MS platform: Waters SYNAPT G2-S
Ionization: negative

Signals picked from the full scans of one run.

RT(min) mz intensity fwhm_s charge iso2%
6.09 441.210 5.2e2 11 - -
6.11 698.813 1.5e3 7 - -
6.11 445.174 4.9e2 11 - -
6.12 213.113 2.5e3 11 - -
6.12 438.901 1.5e3 7 - -
6.12 438.740 1.4e3 5 - -
6.12 438.821 1.3e3 5 3 -
6.12 459.138 7.7e2 7 - -
6.12 909.596 6.3e2 5 - -
6.12 441.034 4.1e2 6 - -
6.14 563.273 3.1e3 3 - -
6.14 438.983 1.3e3 6 - -
6.14 438.701 1.1e3 5 - -
6.14 438.183 9.9e2 10 - -
6.14 439.256 9.5e2 6 - -
6.14 438.799 9.5e2 5 - -
6.14 438.585 9.4e2 5 - -
6.14 438.657 9.2e2 7 - -
6.14 459.196 8.5e2 12 - -
6.14 437.922 8.4e2 8 - -
6.14 459.154 6.6e2 7 - -
6.14 690.192 5.8e2 6 - -
6.14 439.211 5.1e2 5 - -
6.16 690.318 9.2e2 9 - -
6.16 690.077 8.0e2 4 - -
6.16 438.814 7.1e2 7 - -
6.16 445.111 6.8e2 5 - -
6.16 909.778 6.5e2 7 - -
6.16 909.532 6.5e2 6 - -
6.16 437.910 6.4e2 7 - -
6.16 437.826 6.0e2 6 3 -
6.16 438.140 5.8e2 5 - -
6.16 439.231 5.4e2 5 - -
6.18 438.968 7.7e2 8 - -
6.18 909.569 6.8e2 5 - -
6.18 438.460 4.4e2 4 - -
6.18 925.539 3.3e2 9 - -
6.19 698.310 2.0e3 8 1 -
6.19 245.049 1.1e3 11 - -
6.19 439.352 4.1e2 8 - -
6.21 431.230 5.2e3 5 - -
6.21 381.160 4.1e3 5 - -
6.21 273.172 1.7e3 4 - -
6.21 675.308 1.5e3 7 - -
6.21 690.301 8.7e2 9 - -
6.21 319.051 6.2e2 10 - -
6.21 412.208 3.3e2 6 - -
6.23 201.113 2.7e3 5 - -
6.23 393.065 1.4e3 7 - -
6.26 401.182 4.6e3 4 - -
6.26 229.018 3.9e3 9 1 -
6.26 419.230 3.6e3 5 - -
6.26 245.013 2.1e3 9 - -
6.26 347.171 1.3e3 5 - -
6.26 495.225 1.2e3 7 - -
6.26 233.094 8.7e2 6 - -
6.26 165.056 3.2e2 6 - -
6.27 255.161 2.2e3 5 - -
6.27 392.135 2.2e3 3 - -
6.27 475.127 1.8e3 6 - -
6.27 429.215 1.2e3 8 - -
6.27 407.134 1.1e3 7 - -
6.27 437.182 8.5e2 6 - -
6.29 271.061 4.9e3 3 - -
6.29 577.253 2.5e3 5 1 -
6.29 445.245 1.4e3 6 - -
6.29 264.125 1.4e3 3 - -
6.29 284.152 7.0e2 6 - -
6.29 461.240 6.9e2 9 - -
6.29 497.079 4.4e2 25 - -
6.29 617.286 4.4e2 6 - -
6.29 426.165 4.3e2 4 - -
6.29 445.209 3.9e2 14 - -
6.29 414.185 3.6e2 6 - -
6.31 377.071 5.0e3 7 1 -
6.31 305.150 4.3e3 4 - -
6.31 164.084 3.5e3 3 - -
6.31 113.024 2.7e3 8 - -
6.31 371.134 2.2e3 4 - -
6.31 475.091 1.9e3 7 - -
6.31 399.168 1.1e3 4 - -
6.31 149.060 1.1e3 9 - -
6.31 292.123 1.1e3 5 - -
6.31 266.140 6.0e2 9 - -
6.31 351.181 5.2e2 7 - -
6.32 525.237 5.0e3 4 1 7
6.32 473.074 4.5e3 3 - -
6.32 337.133 4.4e3 4 - -
6.32 423.130 1.9e3 5 - -
6.32 371.209 1.8e3 4 - -
6.32 411.168 1.7e3 4 - -
6.32 385.187 1.6e3 6 - -
6.32 307.032 1.5e3 5 - -
6.32 427.162 1.1e3 5 - -
6.32 361.188 6.1e2 22 - -
6.32 378.160 5.4e2 22 - -
6.34 200.129 4.4e3 5 - -
6.34 212.129 4.3e3 5 - -
6.34 285.077 3.3e3 3 - -
6.34 375.203 2.8e3 5 - -
6.34 348.149 2.4e3 4 - -
6.34 497.205 1.4e3 4 - -
6.34 413.183 1.4e3 13 - -
6.34 196.098 1.2e3 3 - -
6.34 214.145 1.2e3 6 - -
6.34 377.219 4.9e2 11 - -
6.34 594.783 3.7e2 5 - -
6.34 443.188 3.4e2 7 - -
6.36 282.135 4.2e3 5 - -
6.36 175.025 3.9e3 8 - -
6.36 957.509 1.7e3 5 - -
6.36 407.173 1.0e3 4 - -
6.36 486.181 8.7e2 4 - -
6.36 274.111 6.8e2 6 - -
6.36 243.034 6.1e2 6 - -
6.36 467.195 3.0e2 5 - -
6.38 331.141 5.2e3 4 - -
6.38 304.123 4.2e3 6 - -
6.38 455.193 1.1e3 5 - -
6.38 240.125 9.9e2 4 - -
6.38 399.204 8.6e2 10 - -
6.38 433.209 8.0e2 10 - -
6.38 349.132 6.6e2 5 - -
6.39 719.316 3.6e3 5 1 -
6.39 267.124 1.7e3 5 - -
6.39 513.274 1.2e3 9 - -
6.39 459.224 7.6e2 12 - -
6.39 207.995 5.1e2 25 - -
6.39 276.127 4.5e2 5 - -
6.39 247.011 4.4e2 11 - -
6.39 485.242 4.2e2 10 - -
6.39 200.498 3.5e2 9 - -
6.41 358.134 4.0e3 6 - -
6.41 470.187 2.6e3 5 - -
6.41 429.178 2.1e3 7 - -
6.41 364.181 2.0e3 6 - -
6.41 249.117 1.8e3 6 - -
6.41 389.182 1.4e3 5 - -
6.41 437.182 1.3e3 5 - -
6.41 447.189 1.3e3 10 - -
6.41 346.134 8.3e2 5 - -
6.41 235.134 7.8e2 12 - -
6.41 354.192 7.1e2 6 - -
6.41 317.143 5.8e2 8 - -
6.41 379.014 4.9e2 14 - -
6.41 443.230 4.9e2 12 - -
6.41 491.289 3.5e2 10 - -
6.44 461.108 3.9e3 4 - -
6.44 161.100 3.6e3 5 - -
6.44 431.230 2.8e3 5 - -
6.44 457.210 2.5e3 7 1 -
6.44 388.181 1.2e3 7 - -
6.44 367.177 1.0e3 6 - -
6.44 364.998 9.7e2 12 - -
6.44 310.167 8.8e2 5 - -
6.44 393.030 8.2e2 10 - -
6.44 243.160 7.2e2 7 - -
6.44 421.164 6.9e2 17 - -
6.44 423.166 6.8e2 5 - -
6.44 338.042 4.7e2 11 - -
6.44 421.192 4.6e2 8 - -
6.44 370.986 3.6e2 5 - -
6.46 329.161 3.9e3 5 - -
6.46 267.030 3.1e3 3 - -
6.46 473.075 3.1e3 3 - -
6.46 268.037 2.8e3 6 - -
6.46 515.158 2.5e3 5 - -
6.46 691.190 1.6e3 3 - -
6.46 258.171 1.3e3 8 - -
6.46 433.245 1.1e3 5 - -
6.46 362.165 1.0e3 7 - -
6.46 229.145 6.8e2 19 - -
6.46 473.278 6.0e2 7 - -
6.46 284.151 5.5e2 6 - -
6.46 378.012 5.5e2 9 - -
6.47 212.129 4.6e3 4 - -
6.47 427.199 4.6e3 4 1 -
6.47 345.151 2.6e3 7 - -
6.47 281.140 1.6e3 22 - -
6.47 267.124 1.5e3 4 - -
6.47 469.207 6.4e2 6 - -
6.47 299.188 5.9e2 16 - -
6.47 213.023 5.5e2 12 - -
6.47 261.114 5.2e2 10 - -
6.47 317.035 5.0e2 8 - -
6.49 411.203 1.9e3 6 1 -
6.49 529.136 1.4e3 5 - -
6.49 389.219 1.1e3 11 - -
6.49 431.193 6.6e2 14 - -
6.49 602.227 5.8e2 4 - -
6.49 536.253 5.0e2 5 - -
6.49 259.029 4.9e2 6 - -
6.51 696.312 4.2e3 4 - -
6.51 446.111 3.9e3 3 - -
6.51 215.129 3.2e3 4 - -
6.51 222.114 2.8e3 4 - -
6.51 356.154 2.5e3 5 1 -
6.51 255.160 1.6e3 10 - -
6.51 369.123 1.6e3 5 - -
6.51 367.050 9.3e2 13 - -
6.51 386.165 8.2e2 10 - -
6.51 379.145 7.4e2 4 - -
6.51 315.183 6.5e2 6 - -
6.51 348.186 6.1e2 5 - -
6.51 453.214 5.2e2 6 - -
6.52 385.188 2.4e3 4 - -
6.52 283.119 1.7e3 10 1 -
6.52 711.317 1.7e3 6 2 -
6.52 288.092 1.4e3 6 - -
6.52 206.013 1.3e3 4 - -
6.52 475.090 1.3e3 10 - -
6.52 265.110 1.2e3 7 - -
6.52 327.109 1.1e3 11 - -
6.52 638.291 1.1e3 8 - -
6.52 313.166 9.2e2 6 - -
6.52 526.041 7.0e2 48 1 -
6.52 421.158 5.5e2 5 - -
6.52 367.213 5.4e2 22 - -
6.52 465.217 5.3e2 15 - -
6.54 419.230 3.3e3 9 1 -
6.54 201.113 1.9e3 4 - -
6.54 437.183 1.7e3 7 - -
6.54 295.156 1.6e3 5 - -
6.54 349.202 9.9e2 4 - -
6.54 602.233 7.8e2 7 1 -
6.54 393.157 6.4e2 18 - -
6.54 333.150 5.6e2 5 - -
6.54 313.072 5.6e2 17 - -
6.54 277.145 4.5e2 5 - -
6.54 247.100 3.5e2 6 - -
6.56 956.464 4.2e3 4 - -
6.56 513.073 2.3e3 52 - -
6.56 955.496 1.6e3 4 - -
6.56 375.016 1.3e3 7 - -
6.56 279.125 1.2e3 22 - -
6.56 373.223 1.0e3 3 - -
6.56 362.071 8.9e2 9 - -
6.56 373.186 8.3e2 8 - -
6.56 469.169 7.7e2 15 - -
6.56 181.123 6.9e2 8 - -
6.56 241.018 5.4e2 14 - -
6.56 525.237 4.7e2 7 - -
6.56 573.129 4.1e2 24 - -
6.58 215.129 5.1e3 4 - -
6.58 346.171 1.4e3 5 - -
6.58 358.135 1.2e3 6 - -
6.58 421.192 1.0e3 5 - -
6.58 483.223 9.8e2 10 - -
6.58 499.178 8.2e2 10 - -
6.58 458.241 8.0e2 5 - -
6.58 403.199 6.6e2 11 - -
6.58 453.178 4.9e2 13 - -
6.58 392.994 4.1e2 6 - -
6.59 403.235 3.8e3 6 1 -
6.59 225.150 3.6e3 4 - -
6.59 288.128 2.6e3 11 - -
6.59 553.104 2.2e3 24 1 -
6.59 429.214 1.7e3 8 - -
6.59 162.023 1.4e3 5 - -
6.59 455.193 1.2e3 6 - -
6.59 361.149 1.2e3 8 - -
6.59 236.093 1.0e3 8 - -
6.59 451.161 8.6e2 6 - -
6.59 279.161 7.5e2 5 - -
6.59 373.142 7.1e2 8 - -
6.59 311.151 5.7e2 26 - -
6.59 343.141 4.8e2 15 - -
6.59 351.109 4.3e2 13 - -
6.59 341.159 3.7e2 11 - -
6.59 447.225 3.6e2 9 - -
6.62 227.129 5.0e3 5 1 -
6.62 199.134 2.6e3 5 - -
6.62 425.183 2.2e3 8 - -
6.62 268.156 1.6e3 13 - -
6.62 363.182 1.0e3 18 - -
6.62 249.111 9.5e2 4 - -
6.62 357.150 8.8e2 8 - -
6.62 331.140 6.8e2 8 - -
6.62 307.119 5.2e2 20 - -
6.62 260.990 4.6e2 12 - -
6.62 521.165 4.0e2 7 - -
6.62 575.085 4.0e2 16 - -
6.62 341.197 4.0e2 26 - -
6.64 269.140 3.1e3 5 - -
6.64 299.096 2.7e3 10 1 -
6.64 225.114 2.3e3 5 - -
6.64 251.129 1.5e3 5 - -
6.64 397.061 1.5e3 9 - -
6.64 266.141 1.5e3 6 - -
6.64 451.201 1.4e3 4 - -
6.64 385.087 1.4e3 9 - -
6.64 314.108 1.2e3 6 - -
6.64 298.054 1.0e3 7 - -
6.64 399.204 9.9e2 9 - -
6.64 415.098 9.5e2 6 - -
6.64 283.192 6.6e2 12 - -
6.64 269.175 6.1e2 6 - -
6.64 445.248 4.8e2 12 - -
6.64 395.207 4.7e2 6 - -
6.64 306.139 4.4e2 7 - -
6.64 455.233 4.2e2 8 - -
6.64 361.167 3.9e2 13 - -
6.64 547.019 3.7e2 61 - -
6.64 249.084 3.6e2 8 - -
6.66 270.172 4.9e3 4 - -
6.66 513.142 2.5e3 6 1 -
6.66 525.037 2.3e3 68 - -
6.66 157.123 2.3e3 3 - -
6.66 459.094 1.7e3 6 - -
6.66 345.230 1.7e3 7 - -
6.66 367.141 1.6e3 8 - -
6.66 193.035 1.5e3 7 - -
6.66 423.207 8.4e2 6 - -
6.66 387.166 7.4e2 3 - -
6.66 430.204 5.1e2 7 - -
6.66 237.150 4.0e2 17 - -
6.66 297.041 3.9e2 17 - -
6.67 402.171 3.8e3 5 1 -
6.67 271.156 1.9e3 4 - -
6.67 297.171 1.4e3 9 - -
6.67 365.162 1.4e3 4 - -
6.67 377.157 9.8e2 5 - -
6.67 155.107 8.3e2 5 - -
6.67 273.171 7.2e2 5 - -
6.67 368.152 6.5e2 10 - -
6.67 209.118 6.4e2 8 - -
6.67 447.207 4.3e2 5 - -
6.67 602.228 4.0e2 6 - -
6.67 425.219 3.9e2 26 - -
6.69 404.176 2.9e3 8 - -
6.69 379.144 2.6e3 3 - -
6.69 312.143 1.9e3 4 - -
6.69 319.123 1.5e3 12 - -
6.69 467.228 1.4e3 4 - -
6.69 263.128 1.3e3 5 - -
6.69 246.117 1.0e3 4 - -
6.69 666.321 7.9e2 9 1 -
6.69 391.152 6.2e2 19 - -
6.69 243.161 5.4e2 6 - -
6.69 381.029 4.2e2 23 - -
6.69 211.134 3.7e2 6 - -
6.69 383.209 3.7e2 34 - -
6.71 509.240 1.4e3 7 - -
6.71 431.173 8.3e2 5 - -
6.71 267.161 6.7e2 10 - -
6.71 400.180 5.8e2 5 - -
6.71 555.047 4.2e2 27 - -
6.72 265.145 3.4e3 4 - -
6.72 305.161 3.1e3 5 - -
6.72 417.214 2.8e3 6 - -
6.72 429.214 2.2e3 5 1 -
6.72 419.230 1.2e3 5 - -
6.72 456.171 1.1e3 6 - -
6.72 241.145 9.3e2 5 - -
6.72 313.120 8.9e2 3 - -
6.72 465.185 6.0e2 9 - -
6.72 457.174 5.5e2 5 - -
6.72 551.324 5.4e2 10 - -
6.72 317.071 3.3e2 4 - -
6.72 395.008 3.0e2 22 - -
6.74 544.297 4.3e3 8 1 10
6.74 276.127 1.3e3 6 - -
6.74 346.171 8.9e2 11 - -
6.74 539.253 8.0e2 12 - -
6.74 257.176 8.0e2 8 - -
6.74 376.998 7.9e2 11 - -
6.74 299.187 6.5e2 10 - -
6.74 267.091 4.6e2 10 - -
6.74 453.175 4.4e2 9 - -
6.76 199.134 2.2e3 3 - -
6.76 294.172 1.3e3 5 - -
6.76 366.197 1.0e3 3 - -
6.76 419.176 9.9e2 6 - -
6.76 356.155 9.6e2 7 - -
6.76 248.130 8.3e2 12 - -
6.76 307.065 7.1e2 7 - -
6.76 291.037 5.8e2 8 - -
6.76 384.160 3.2e2 10 - -
6.78 268.155 4.4e3 5 - -
6.78 275.006 3.3e3 13 1 16
6.78 403.235 3.0e3 5 - -
6.78 345.157 1.6e3 6 - -
6.78 296.151 9.4e2 4 - -
6.78 239.129 6.6e2 8 - -
6.78 388.181 6.5e2 9 - -
6.78 541.031 4.7e2 41 - -
6.78 390.195 4.0e2 9 - -
6.78 515.074 3.9e2 11 - -
6.78 339.182 3.7e2 22 - -
6.78 257.013 3.6e2 15 - -
6.78 359.167 3.5e2 19 - -
6.78 228.010 3.2e2 9 - -
6.80 212.129 4.7e3 5 - -
6.80 363.149 2.3e3 5 - -
6.80 157.087 1.8e3 12 - -
6.80 409.187 1.5e3 5 - -
6.80 509.277 1.5e3 6 - -
6.80 371.209 6.8e2 7 - -
6.80 313.167 6.0e2 6 - -
6.80 397.187 5.5e2 7 - -
